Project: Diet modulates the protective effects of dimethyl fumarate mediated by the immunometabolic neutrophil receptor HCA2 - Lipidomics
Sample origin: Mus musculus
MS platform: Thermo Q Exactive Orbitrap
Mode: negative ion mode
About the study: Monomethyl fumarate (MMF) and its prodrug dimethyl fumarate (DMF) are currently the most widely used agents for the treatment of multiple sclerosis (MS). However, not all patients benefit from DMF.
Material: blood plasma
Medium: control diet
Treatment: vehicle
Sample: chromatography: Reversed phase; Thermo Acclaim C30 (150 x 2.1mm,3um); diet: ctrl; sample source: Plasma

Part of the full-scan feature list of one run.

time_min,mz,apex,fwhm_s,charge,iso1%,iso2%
7.39,1001.509,7.8e4,15,-,-,-
7.39,1027.526,7.7e4,9,-,-,-
7.39,1368.443,7.7e4,14,-,-,-
7.39,1136.480,7.2e4,15,-,-,-
7.39,891.551,7.2e4,14,-,-,-
7.39,1000.507,7.2e4,14,-,-,-
7.39,959.535,6.9e4,9,-,-,-
7.39,788.431,6.8e4,11,-,-,-
7.39,847.654,6.7e4,21,-,-,-
7.39,1327.504,6.5e4,11,-,-,-
7.39,1160.526,6.5e4,9,-,-,-
7.39,1024.552,6.3e4,13,-,-,-
7.39,1832.052,5.8e4,22,-,-,-
7.39,956.564,5.7e4,15,-,-,-
7.39,758.535,5.6e4,17,-,-,-
7.39,1163.497,5.6e4,13,-,-,-
7.39,1272.456,5.4e4,11,1,68,71
7.39,1486.446,5.1e4,17,-,-,-
7.39,924.405,5.0e4,11,-,-,-
7.39,715.538,4.4e4,17,-,-,-
7.39,1711.087,4.4e4,13,-,-,-
7.39,1310.532,4.3e4,11,-,-,-
7.39,1026.506,3.5e4,12,-,-,-
7.42,1028.506,4.6e5,13,1,65,19
7.42,1096.494,3.3e5,16,1,58,22
7.42,827.555,3.0e5,16,-,-,-
7.42,1654.106,1.3e5,11,1,89,-
7.42,1790.080,1.1e5,11,1,127,-
7.42,1722.091,1.1e5,11,1,97,-
7.42,720.443,9.9e4,16,1,46,-
7.42,1808.052,9.4e4,13,-,-,-
7.42,687.559,9.4e4,20,1,53,-
7.42,1858.066,9.4e4,9,1,137,-
7.42,778.513,9.3e4,11,1,66,-
7.42,886.542,9.1e4,13,-,-,-
7.42,1418.457,9.1e4,14,-,-,-
7.42,1927.059,8.4e4,13,-,-,-
7.42,1909.080,8.0e4,9,-,-,-
7.42,1191.535,7.5e4,11,-,-,-
7.42,1092.538,7.2e4,14,1,64,-
7.42,1994.039,6.4e4,13,-,-,-
7.42,1259.518,6.3e4,16,1,67,-
7.42,1122.551,5.9e4,9,1,90,-
7.42,1178.500,5.9e4,9,-,-,-
7.42,906.547,5.6e4,16,-,-,-
7.42,1296.498,5.6e4,17,-,-,-
7.42,1042.522,5.4e4,11,-,-,-
7.42,1088.471,4.9e4,13,-,-,-
7.42,367.357,4.6e4,13,-,-,-
7.42,1780.071,4.2e4,15,-,-,-
7.42,974.534,4.2e4,14,-,-,-
7.42,752.523,3.2e4,15,-,-,-
7.47,960.519,6.6e5,16,1,51,20
7.47,1164.481,2.6e5,16,1,52,-
7.47,1232.467,1.7e5,13,1,64,-
7.47,786.530,1.3e5,14,1,40,-
7.47,770.498,1.1e5,13,-,-,-
7.47,1741.073,9.9e4,24,-,-,-
7.47,1218.746,9.4e4,11,-,-,-
7.47,868.571,9.3e4,13,1,44,-
7.47,1876.041,9.0e4,10,1,82,-
7.47,1043.520,5.9e4,21,-,-,-
7.47,846.523,5.7e4,13,-,-,-
7.47,856.418,5.4e4,9,-,-,-
7.47,992.395,4.9e4,9,-,-,-
7.47,1156.458,4.9e4,10,-,-,-
7.47,1110.510,4.7e4,13,-,-,-
7.47,954.531,4.3e4,14,-,-,-
7.47,1229.518,4.3e4,13,-,-,-
7.47,1326.515,4.0e4,11,-,-,-
7.47,816.509,3.2e4,19,-,-,-
7.51,842.516,4.8e5,14,1,43,-
7.51,771.565,4.1e5,16,1,54,11
7.51,901.544,3.5e5,14,1,54,-
7.51,820.513,3.2e5,12,1,52,-
7.51,910.504,3.1e5,12,1,54,-
7.51,950.511,2.5e5,14,-,-,-
7.51,978.491,2.5e5,14,1,56,-
7.51,1046.479,2.0e5,12,1,45,-
7.51,1114.467,1.6e5,10,1,54,-
7.51,1672.075,1.1e5,14,-,-,-
7.51,1182.454,1.1e5,10,-,-,-
7.51,711.544,1.0e5,18,-,-,-
7.51,1300.455,1.0e5,17,1,61,-
7.51,855.502,9.9e4,23,-,-,-
7.51,870.585,9.8e4,14,1,47,-
7.51,1222.449,8.8e4,9,-,-,-
7.51,1250.440,6.5e4,14,-,-,-
7.51,1019.490,5.7e4,9,-,-,-
7.51,1712.083,5.1e4,19,1,84,-
7.55,1472.825,2.1e5,14,1,103,-
7.58,984.518,2.1e5,11,-,-,-
7.58,1052.506,1.4e5,11,-,-,-
7.58,1372.794,1.3e5,11,-,-,-
7.62,1072.494,5.4e5,15,1,65,23
7.62,1140.481,3.7e5,15,1,69,-
7.62,632.492,3.4e5,14,1,45,-
7.62,705.554,3.1e5,12,-,-,-
7.62,1208.469,2.1e5,15,1,63,-
7.62,794.498,1.5e5,12,-,-,-
7.62,834.566,8.5e4,9,-,-,-
7.62,968.562,6.5e4,11,-,-,-
7.66,1271.746,6.1e5,13,1,64,31
7.66,1556.088,5.2e5,13,1,126,77
7.66,1624.075,4.8e5,13,1,111,78
7.66,907.534,3.9e5,15,1,40,-
7.66,1692.062,3.0e5,16,1,118,-
7.66,1489.095,2.6e5,13,1,96,-
7.66,844.571,2.6e5,16,1,51,-
7.66,788.522,2.5e5,14,-,-,-
7.66,700.537,2.3e5,10,-,-,-
7.66,1760.054,2.1e5,13,1,151,82
7.66,800.467,2.0e5,10,-,-,-
7.66,904.531,1.8e5,13,-,-,-
7.66,1828.037,1.7e5,24,1,109,79
7.66,747.566,1.5e5,10,-,-,-
7.66,792.513,1.3e5,10,-,-,-
7.66,926.489,1.1e5,10,-,-,-
7.66,1964.015,1.0e5,10,1,125,-
7.66,994.478,8.8e4,10,-,-,-
7.69,786.507,5.8e5,13,1,49,-
7.69,1810.065,4.3e5,14,1,111,-
7.69,1878.054,2.6e5,19,1,112,-
7.69,1539.109,2.2e5,10,1,117,-
7.69,1946.039,1.8e5,10,1,108,-
7.69,1896.031,1.5e5,10,1,87,-
7.69,1099.544,1.5e5,13,-,-,-
7.69,1258.483,1.4e5,10,-,-,-
7.69,1167.530,9.9e4,13,-,-,-
7.69,1666.059,9.9e4,13,1,72,-
7.69,2752.561,7.9e4,17,-,-,-
7.69,609.341,6.7e4,20,-,-,-
7.74,1724.108,6.9e5,11,1,90,-
7.74,1742.078,6.5e5,14,1,102,-
7.74,1122.509,5.9e5,14,1,53,-
7.74,864.573,5.8e5,17,1,45,-
7.74,1792.094,4.9e5,8,-,-,-
7.74,361.163,4.4e5,54,1,18,-
7.74,807.502,4.0e5,14,-,-,-
7.74,796.513,3.8e5,14,1,45,-
7.74,1860.081,3.4e5,11,1,102,-
7.74,894.586,2.8e5,16,1,57,-
7.74,840.530,2.5e5,16,1,78,-
7.74,1190.496,2.4e5,14,-,-,-
7.74,607.421,2.3e5,11,-,-,-
7.74,1928.067,2.3e5,8,-,-,-
7.74,867.550,1.9e5,14,-,-,-
7.74,2548.607,1.7e5,26,1,118,-
7.74,815.564,1.7e5,10,-,-,-
7.74,932.562,1.6e5,14,-,-,-
7.74,976.506,1.6e5,16,-,-,-
7.74,1044.492,1.5e5,10,1,46,-
7.74,1000.550,1.5e5,14,-,-,-
7.74,2567.596,1.5e5,26,-,-,-
7.74,2014.020,1.2e5,10,1,110,-
7.74,2362.639,1.2e5,10,-,-,-
7.74,2634.580,1.0e5,14,-,-,-
7.79,1630.104,5.9e5,15,1,90,-
7.79,1767.084,3.7e5,10,-,-,-
7.79,1698.095,3.7e5,12,1,113,-
7.79,1648.081,2.8e5,12,1,82,-
7.79,1835.067,1.9e5,10,-,-,-
7.79,2479.632,1.2e5,17,1,148,-
7.79,1902.051,1.0e5,16,1,124,-
7.85,1613.059,6.5e5,14,1,95,-
7.85,1731.067,5.5e5,12,1,119,-
7.85,1129.468,5.3e5,12,-,-,-
7.85,1681.044,4.8e5,12,1,66,-
7.85,1028.506,4.5e5,12,-,-,-
7.85,1773.035,4.5e5,12,-,-,-
7.85,1799.051,3.7e5,20,1,87,-
7.85,1580.087,3.1e5,15,1,106,-
7.85,1868.041,2.6e5,22,-,-,-
7.85,1197.455,2.5e5,12,-,-,-
7.85,1604.089,2.0e5,12,1,107,-
7.85,1936.026,1.2e5,19,-,-,-
7.85,2606.585,1.0e5,15,1,88,-
7.85,1592.082,9.7e4,32,-,-,-
7.89,1705.049,6.6e5,12,-,-,-
7.89,703.540,5.3e5,18,-,-,-
7.89,2520.572,3.1e5,11,1,102,75
7.89,1749.040,3.0e5,12,-,-,-
7.89,2497.585,2.7e5,14,1,109,74
7.89,2587.559,2.6e5,11,1,87,66
7.89,771.519,2.6e5,20,-,-,-
7.89,1911.022,2.1e5,22,-,-,-
7.89,2555.586,1.8e5,17,1,134,-
7.89,2623.574,1.7e5,26,1,123,-
7.89,939.522,1.6e5,19,-,-,-
7.89,942.497,1.6e5,11,-,-,-
7.89,2580.582,1.6e5,12,1,84,-
7.89,2585.567,1.6e5,19,-,-,-
7.89,2702.562,1.5e5,31,-,-,-
7.89,2722.536,1.4e5,19,-,-,-
7.89,1007.511,1.2e5,19,-,-,-
7.89,2764.545,8.7e4,30,-,-,-
7.94,1775.049,6.6e5,14,1,111,69
7.94,1632.118,4.7e5,22,1,112,43
7.94,2420.627,4.0e5,9,1,111,-
7.94,2488.606,3.6e5,12,1,139,-
7.94,1843.032,3.4e5,15,1,120,-
7.94,1700.107,2.9e5,22,1,125,47
7.94,2657.542,1.9e5,12,1,69,47
7.94,2693.556,1.8e5,11,1,82,-
7.94,2512.609,1.8e5,15,-,-,-
7.94,760.491,1.5e5,11,-,-,-
7.94,2455.632,1.3e5,20,-,-,-
7.94,2760.568,1.2e5,12,-,-,-
7.94,2725.546,1.0e5,15,-,-,-
7.94,2636.576,8.5e4,26,-,-,-
7.99,847.598,5.6e5,22,1,48,-
7.99,870.586,5.5e5,16,1,56,-
7.99,1733.077,5.2e5,22,1,122,70
7.99,1812.082,4.6e5,16,1,96,57
7.99,816.532,4.4e5,16,1,62,44
7.99,712.493,3.7e5,12,-,-,-
7.99,2526.640,3.0e5,12,-,-,-
7.99,2457.646,2.5e5,12,-,-,-
7.99,717.520,2.3e5,13,-,-,-
7.99,2514.620,2.2e5,12,1,90,-
7.99,1880.063,2.2e5,32,1,100,68
7.99,1768.086,2.1e5,28,1,108,-
7.99,2626.579,1.9e5,15,1,62,-
7.99,2546.582,1.8e5,11,1,91,-
7.99,2550.624,1.8e5,18,-,-,-
7.99,1125.559,1.8e5,13,1,66,-
7.99,2006.031,1.7e5,28,-,-,-
7.99,2593.616,1.7e5,14,-,-,-
7.99,2432.641,1.6e5,21,-,-,-
7.99,759.566,1.6e5,12,-,-,-
7.99,405.189,1.5e5,48,-,-,-
7.99,2532.599,1.5e5,13,-,-,-
7.99,2615.586,1.5e5,26,-,-,-
7.99,1689.096,1.4e5,18,1,88,-
7.99,2650.585,1.3e5,12,1,117,-
7.99,1949.066,1.3e5,13,-,-,-
7.99,1938.038,1.2e5,18,-,-,-
7.99,2660.570,1.2e5,22,-,-,-
7.99,1837.074,1.1e5,28,-,-,-
7.99,938.574,1.0e5,16,-,-,-
7.99,2672.578,7.7e4,33,-,-,-
8.03,1582.103,6.7e5,18,1,114,53
8.03,1019.510,5.6e5,16,1,60,-
8.03,1719.067,4.5e5,18,1,47,19
8.03,1650.093,4.3e5,16,1,99,66
8.03,1801.065,3.8e5,22,-,-,-
8.03,1087.496,3.1e5,13,1,62,-
8.03,843.551,2.8e5,16,-,-,-
8.03,1869.051,2.5e5,22,1,95,51
8.03,1803.069,2.4e5,13,1,57,-
8.03,804.519,2.4e5,22,-,-,-
8.03,1786.069,1.8e5,37,1,91,65
8.03,908.564,1.8e5,19,-,-,-
8.03,976.550,1.5e5,16,-,-,-
8.03,880.532,1.4e5,13,-,-,-
8.03,804.581,1.3e5,10,-,-,-
8.03,1854.055,1.3e5,30,1,70,-
8.03,1044.539,1.2e5,19,-,-,-
8.03,2464.609,1.1e5,22,-,-,-
8.03,941.490,9.3e4,16,-,-,-
8.03,2565.595,8.6e4,29,-,-,-
8.10,1037.482,5.8e5,10,1,60,-
8.10,1683.064,5.1e5,13,1,92,-
8.10,1098.510,4.4e5,22,1,61,-
8.10,1751.053,3.4e5,13,1,114,68
8.10,1166.498,2.9e5,19,1,52,-
8.10,1819.037,2.4e5,22,1,95,-
8.10,1658.047,1.6e5,10,-,-,-
8.10,1234.484,1.5e5,16,-,-,-
8.10,1887.027,1.4e5,16,1,101,-
8.10,1155.484,1.3e5,13,-,-,-
8.10,1956.021,1.1e5,13,-,-,-
8.10,1793.032,1.0e5,19,-,-,-
8.15,736.493,4.3e5,16,1,41,-
8.15,1105.468,2.5e5,13,-,-,-
8.15,926.591,1.1e5,19,-,-,-
8.15,1080.539,1.0e5,12,-,-,-
8.21,1474.843,4.5e5,15,1,81,38
8.21,1063.498,2.7e5,16,-,-,-
8.21,1012.551,1.3e5,12,-,-,-
8.25,808.514,1.8e5,19,-,-,-
8.25,778.540,1.8e5,15,-,-,-
8.25,906.549,1.6e5,12,-,-,-
8.25,1670.060,1.0e5,12,1,110,-
8.25,1122.708,1.0e5,12,-,-,-
8.30,856.533,6.0e5,9,-,-,-
8.30,1072.496,4.7e5,12,-,-,-
8.30,860.580,2.4e5,12,-,-,-
8.30,1624.080,1.5e5,9,-,-,-
8.30,915.522,1.3e5,9,-,-,-
8.30,800.623,9.7e4,19,-,-,-
8.35,1674.099,5.7e5,12,1,90,-
8.35,1594.102,3.9e5,9,-,-,-
8.35,1743.089,2.8e5,21,-,-,-
8.35,1627.077,1.8e5,9,-,-,-
8.40,1632.120,5.5e5,18,1,125,-
8.40,770.512,5.5e5,12,1,47,-
8.40,2440.676,3.6e5,12,-,-,-
8.40,2597.638,3.2e5,12,1,181,-
8.40,712.493,2.6e5,21,-,-,-
8.40,980.515,1.4e5,25,1,88,-
8.40,1570.109,1.0e5,18,-,-,-
8.45,791.484,5.9e5,15,1,45,-
8.45,688.493,4.2e5,15,1,57,-
8.45,1620.118,4.2e5,15,-,-,-
8.45,602.483,4.0e5,15,-,-,-
8.45,1518.121,3.1e5,12,1,91,-
8.45,1636.129,3.1e5,12,-,-,-
8.45,791.585,2.9e5,12,-,-,-
8.45,1149.557,2.9e5,18,-,-,-
8.45,1646.095,2.6e5,12,-,-,-
8.45,737.537,2.4e5,12,-,-,-
8.45,1531.128,2.2e5,12,-,-,-
8.50,2494.650,3.7e5,15,1,140,102
8.50,932.564,3.5e5,18,1,74,-
8.50,1665.095,3.4e5,21,1,86,-
8.50,2323.672,3.3e5,12,1,134,-
8.50,780.520,2.8e5,15,1,80,-
8.50,2471.660,2.5e5,32,-,-,-
8.54,2487.689,7.0e5,12,1,175,-
8.54,2385.692,6.9e5,12,1,83,-
8.54,1689.100,6.8e5,18,1,102,75
8.54,867.549,5.2e5,21,1,45,-
8.54,820.573,4.4e5,12,1,41,-
8.54,2453.669,4.4e5,12,-,-,-
8.54,2557.669,3.5e5,15,-,-,-
8.54,2563.634,2.6e5,15,-,-,-
8.54,745.503,1.9e5,12,-,-,-
8.54,808.551,1.2e5,12,-,-,-
8.60,1709.157,6.8e5,12,-,-,-
8.60,890.592,5.2e5,16,1,55,-
8.60,690.509,3.8e5,12,-,-,-
8.60,1648.134,3.3e5,12,-,-,-
8.60,920.605,2.8e5,16,-,-,-
8.60,2624.666,2.6e5,12,-,-,-
8.60,846.588,9.6e4,13,-,-,-
8.65,849.615,6.4e5,20,-,-,-
8.65,864.503,2.9e5,13,-,-,-
8.70,775.524,3.0e5,17,-,-,-
8.76,1700.101,3.8e5,17,-,-,-
8.76,1583.098,2.5e5,14,-,-,-
8.83,2414.685,3.9e5,15,-,-,-
8.83,1529.128,2.3e5,33,1,80,-
8.83,810.567,2.0e5,15,-,-,-
8.88,818.531,5.0e5,15,-,-,-
8.88,817.534,5.0e5,15,-,-,-
8.88,1622.135,4.7e5,21,-,-,-
8.88,2527.647,4.5e5,19,-,-,-
8.88,746.514,3.9e5,15,-,-,-
8.95,808.535,6.2e5,17,-,-,-
8.95,843.549,4.5e5,15,-,-,-
8.95,1570.083,4.3e5,15,1,104,-
8.95,1770.111,4.0e5,15,1,109,-
9.01,2409.659,5.9e5,14,1,110,-
9.01,896.603,5.2e5,19,-,-,-
9.11,257.525,7.0e5,12,3,51,-
9.11,1559.910,6.4e5,12,-,-,-
9.11,279.233,5.7e5,15,-,-,-
9.11,438.098,5.4e5,19,-,-,-
9.11,1508.150,4.7e5,12,-,-,-
9.11,1605.151,4.4e5,15,-,-,-
9.11,671.466,3.7e5,15,-,-,-
9.11,390.032,3.7e5,12,-,-,-
9.11,1101.557,2.6e5,15,1,78,-
9.11,804.182,2.3e5,15,-,-,-
9.11,1502.119,1.9e5,11,-,-,-
9.16,689.561,6.2e5,18,1,62,-
9.16,1550.094,4.9e5,25,1,94,104
9.16,962.505,4.5e5,15,-,-,-
9.16,1707.056,4.4e5,15,-,-,-
9.16,2331.684,4.1e5,19,1,91,-
9.16,1643.126,3.5e5,15,-,-,-
9.16,884.565,3.1e5,28,-,-,-
9.16,932.519,2.3e5,15,-,-,-
9.16,1577.116,2.3e5,19,1,92,-
9.16,260.415,1.6e5,15,-,-,-
9.19,819.549,5.2e5,22,1,74,-
9.19,293.176,4.3e5,19,-,-,-
9.19,260.527,2.2e5,18,-,-,-
9.19,697.483,1.9e5,22,-,-,-
9.26,828.658,6.9e5,16,-,-,-
9.26,872.602,5.7e5,19,1,51,-
9.26,2454.654,3.1e5,28,1,81,-
9.31,1696.095,6.4e5,28,1,88,47
9.31,2437.688,6.3e5,16,1,125,-
9.31,2396.712,4.4e5,25,-,-,-
9.31,2479.662,3.8e5,16,1,127,-
9.31,818.545,2.9e5,19,-,-,-
9.31,1603.128,1.9e5,13,-,-,-
9.38,554.515,7.0e5,13,1,28,-
9.38,600.521,4.8e5,13,-,-,-
9.38,361.163,4.6e5,23,1,23,-
9.38,1549.102,4.3e5,13,-,-,-
9.38,860.581,3.0e5,16,-,-,-
9.38,2505.670,2.9e5,13,1,151,93
9.38,1648.153,2.7e5,41,-,-,-
9.38,2463.699,2.5e5,9,-,-,-
9.38,2574.660,2.4e5,13,1,59,-
9.38,1750.130,2.1e5,13,-,-,-
9.43,1790.099,4.4e5,13,-,-,-
